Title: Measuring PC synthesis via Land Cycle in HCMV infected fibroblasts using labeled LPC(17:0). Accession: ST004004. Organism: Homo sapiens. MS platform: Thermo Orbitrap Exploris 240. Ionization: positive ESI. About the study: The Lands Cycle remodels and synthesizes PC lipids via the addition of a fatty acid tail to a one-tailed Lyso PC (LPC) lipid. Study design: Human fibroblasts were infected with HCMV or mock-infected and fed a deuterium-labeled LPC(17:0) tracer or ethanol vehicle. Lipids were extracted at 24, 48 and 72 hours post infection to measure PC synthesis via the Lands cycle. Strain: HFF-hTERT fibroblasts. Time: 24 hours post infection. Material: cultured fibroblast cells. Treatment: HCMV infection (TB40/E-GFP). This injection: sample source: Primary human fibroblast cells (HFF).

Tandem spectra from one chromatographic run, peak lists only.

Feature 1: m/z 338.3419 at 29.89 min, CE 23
* 54.931:300
* 66.063:215
* 200.904:227
* 200.987:256
* 202.078:999
* 305.890:255
* 338.342:998

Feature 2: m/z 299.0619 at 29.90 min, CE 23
* 97.898:229
* 111.962:238
* 202.078:999
* 275.280:239

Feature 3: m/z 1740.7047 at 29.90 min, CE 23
* 163.783:223
* 202.078:999
* 362.534:265
* 401.595:237
* 594.417:262
* 631.401:286
* 1032.384:266
* 1253.315:309
* 1307.527:256

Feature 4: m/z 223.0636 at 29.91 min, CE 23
* 107.124:149
* 202.078:618
* 223.064:999

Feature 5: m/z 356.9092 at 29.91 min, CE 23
* 112.968:221
* 202.078:999
* 203.082:411
* 209.124:304
* 226.092:256
* 228.937:305
* 287.007:549

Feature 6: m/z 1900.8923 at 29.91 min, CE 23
* 202.078:999
* 205.492:274
* 215.378:280
* 252.002:290
* 272.910:262
* 532.625:308
* 889.328:332
* 911.083:310
* 1346.487:304
* 1384.659:397

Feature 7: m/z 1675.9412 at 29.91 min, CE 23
* 193.759:308
* 202.078:999
* 223.657:287
* 260.073:310
* 272.913:361
* 282.232:322
* 561.440:388
* 566.230:314
* 1065.598:314
* 1374.300:340

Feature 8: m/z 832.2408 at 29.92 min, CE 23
* 202.078:311
* 214.140:75
* 231.288:78
* 239.095:192
* 281.052:122
* 299.062:187
* 314.684:69
* 355.070:999
* 415.037:130
* 429.089:133

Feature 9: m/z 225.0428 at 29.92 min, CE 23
* 63.895:184
* 183.056:244
* 202.078:999
* 225.043:674

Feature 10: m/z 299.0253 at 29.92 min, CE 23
* 61.039:275
* 73.025:196
* 167.893:210
* 182.853:204
* 202.077:999
* 275.694:229

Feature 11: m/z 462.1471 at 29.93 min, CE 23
* 70.092:242
* 72.889:212
* 202.078:999
* 290.765:235
* 316.929:193

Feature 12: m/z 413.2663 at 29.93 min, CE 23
* 59.898:171
* 72.879:169
* 122.005:214
* 140.147:205
* 146.121:183
* 202.078:894
* 413.267:999

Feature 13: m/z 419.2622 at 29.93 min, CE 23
* 76.561:261
* 78.799:291
* 82.146:252
* 92.855:239
* 131.186:289
* 133.539:271
* 146.511:299
* 202.078:999
* 208.099:266
* 258.966:307

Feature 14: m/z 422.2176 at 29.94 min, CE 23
* 51.002:165
* 63.918:168
* 132.175:184
* 159.063:170
* 202.077:999
* 290.321:161
* 352.897:171

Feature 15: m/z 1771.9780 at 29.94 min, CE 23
* 158.223:227
* 188.649:240
* 202.078:999
* 237.503:270
* 325.969:259
* 347.286:225
* 474.514:291
* 579.892:214
* 999.143:251
* 1511.447:249

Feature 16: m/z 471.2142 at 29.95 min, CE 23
* 58.075:211
* 114.017:192
* 154.823:196
* 178.063:192
* 202.078:960
* 259.935:208
* 395.191:191
* 437.095:175
* 471.215:999

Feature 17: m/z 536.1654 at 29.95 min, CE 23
* 117.852:165
* 202.078:999
* 281.053:248
* 299.063:619
* 348.190:183
* 380.360:181
* 415.037:256
* 431.214:171
* 442.859:212
* 503.107:170

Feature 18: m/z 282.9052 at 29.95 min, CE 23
* 101.887:167
* 202.078:999
* 203.084:177
* 275.880:181

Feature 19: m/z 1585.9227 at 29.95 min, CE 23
* 159.189:266
* 202.078:999
* 249.428:259
* 284.040:281
* 316.727:272
* 373.236:286
* 556.433:252
* 1347.264:277

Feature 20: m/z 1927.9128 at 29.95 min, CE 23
* 440.758:901
* 445.579:708
* 445.674:720
* 459.795:677
* 462.238:752
* 544.846:797
* 828.397:775
* 1287.943:868
* 1319.170:999
* 1853.356:879

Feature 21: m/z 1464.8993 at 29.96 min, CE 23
* 169.841:262
* 202.078:999
* 571.777:302
* 804.821:242
* 952.192:321
* 1061.914:301
* 1069.929:262
* 1158.267:282
* 1311.903:252
* 1430.754:259

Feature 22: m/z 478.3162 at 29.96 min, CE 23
* 66.914:283
* 73.995:233
* 155.174:241
* 192.970:254
* 202.078:999
* 211.779:282
* 307.823:296

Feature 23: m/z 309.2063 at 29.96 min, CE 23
* 100.861:250
* 115.982:241
* 202.078:999
* 242.138:179

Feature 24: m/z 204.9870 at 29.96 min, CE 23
* 88.978:153
* 104.071:115
* 123.976:115
* 124.030:132
* 137.818:125
* 143.885:104
* 202.077:267
* 204.987:999

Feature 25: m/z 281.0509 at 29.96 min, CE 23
* 57.889:218
* 63.058:197
* 86.914:178
* 164.971:234
* 202.078:999
* 220.985:203
* 281.051:492

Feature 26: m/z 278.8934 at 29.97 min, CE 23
* 64.955:169
* 117.944:163
* 118.065:175
* 144.824:174
* 154.823:165
* 162.019:202
* 202.078:999
* 203.082:233
* 222.070:171
* 231.215:188

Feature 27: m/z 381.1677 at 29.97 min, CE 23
* 101.940:64
* 202.078:359
* 246.002:65
* 314.784:71
* 381.167:999

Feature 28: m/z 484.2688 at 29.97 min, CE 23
* 105.066:120
* 106.011:117
* 155.895:130
* 202.078:999
* 246.863:127
* 255.951:149
* 343.422:145
* 364.763:122
* 467.808:147
* 484.274:231

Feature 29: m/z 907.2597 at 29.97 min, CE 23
* 202.078:999
* 245.239:305
* 582.572:343
* 720.803:350

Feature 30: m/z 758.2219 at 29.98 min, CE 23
* 202.078:165
* 221.085:185
* 239.095:198
* 281.051:265
* 299.062:999
* 355.071:468
* 359.028:389
* 415.037:363
* 429.089:615
* 503.108:579

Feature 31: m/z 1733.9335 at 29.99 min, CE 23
* 167.622:192
* 202.078:999
* 203.412:224
* 221.618:222
* 1596.880:211
* 1694.770:232

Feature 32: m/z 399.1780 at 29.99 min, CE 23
* 77.065:23
* 154.805:24
* 202.078:82
* 399.178:999

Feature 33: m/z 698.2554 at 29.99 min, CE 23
* 138.114:219
* 202.078:999
* 203.785:260
* 239.095:473
* 251.808:236
* 295.104:441
* 369.122:434
* 460.665:251
* 482.885:215
* 523.661:220

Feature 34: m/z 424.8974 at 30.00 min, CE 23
* 52.921:320
* 202.078:999
* 221.182:233

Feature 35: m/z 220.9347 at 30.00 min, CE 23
* 65.972:265
* 76.073:228
* 77.009:206
* 90.977:999
* 201.178:217
* 202.078:941
